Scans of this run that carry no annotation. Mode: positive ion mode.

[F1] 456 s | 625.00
84.9598, int 43
145.1011, int 32
201.0470, int 28
236.1457, int 26
279.0935, int 35
300.2682, int 70
369.2037, int 57
399.1990, int 90
409.1844, int 24
437.1928, int 100

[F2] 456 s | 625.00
84.9596, int 44
145.1011, int 60
201.0469, int 31
279.0935, int 38
299.2006, int 41
300.2683, int 63
369.2030, int 62
399.1991, int 40
409.1833, int 32
437.1922, int 100

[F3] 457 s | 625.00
84.9595, int 55
145.1011, int 100
201.0466, int 33
279.0929, int 37
299.2004, int 69
300.2685, int 58
312.2684, int 25
369.2032, int 61
409.1832, int 34
437.1929, int 87

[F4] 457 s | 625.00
84.9598, int 44
145.1012, int 100
201.0467, int 27
279.0930, int 34
299.2010, int 68
300.2682, int 45
351.2056, int 20
369.2041, int 38
409.1822, int 26
437.1937, int 50

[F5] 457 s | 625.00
84.9601, int 43
145.1012, int 100
201.0464, int 30
279.0948, int 33
299.2004, int 80
300.2683, int 35
351.2060, int 40
369.2040, int 23
409.1838, int 25
437.1942, int 27

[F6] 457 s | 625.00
84.9596, int 46
145.1011, int 100
201.0464, int 39
279.0937, int 37
299.2005, int 86
300.2686, int 43
312.2693, int 28
351.2042, int 69
389.2299, int 30
397.1839, int 38

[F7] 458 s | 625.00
84.9599, int 51
145.1008, int 86
201.0464, int 38
279.0931, int 37
299.2007, int 79
300.2681, int 48
312.2685, int 27
351.2048, int 100
389.2291, int 34
397.1841, int 43

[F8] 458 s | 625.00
84.9597, int 44
145.1010, int 50
201.0466, int 33
279.0932, int 34
299.2007, int 62
300.2685, int 42
312.2691, int 24
351.2038, int 100
389.2287, int 27
397.1840, int 36

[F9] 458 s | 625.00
84.9596, int 45
123.1169, int 23
145.1015, int 27
201.0467, int 34
279.0931, int 37
299.2005, int 59
300.2685, int 41
312.2683, int 24
351.2042, int 100
397.1849, int 35

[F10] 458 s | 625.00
84.9597, int 50
123.1167, int 34
201.0465, int 49
266.1902, int 25
279.0935, int 53
299.2003, int 71
300.2686, int 51
312.2689, int 30
351.2046, int 100
397.1838, int 37

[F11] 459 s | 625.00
84.9598, int 69
123.1168, int 57
201.0467, int 50
266.1909, int 40
279.0935, int 53
299.2003, int 98
300.2688, int 68
312.2687, int 39
351.2044, int 100
397.1835, int 40

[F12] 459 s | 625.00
84.9595, int 74
123.1170, int 62
201.0471, int 57
266.1908, int 47
279.0934, int 64
299.2002, int 100
300.2686, int 80
312.2684, int 38
351.2039, int 65
417.2808, int 38

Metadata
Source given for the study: cover crops
Preparation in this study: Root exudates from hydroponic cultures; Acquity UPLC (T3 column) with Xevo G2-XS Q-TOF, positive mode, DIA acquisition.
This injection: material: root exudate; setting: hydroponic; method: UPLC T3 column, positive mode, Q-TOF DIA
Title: CoverCrop RootExudates LCMS/MS DIA
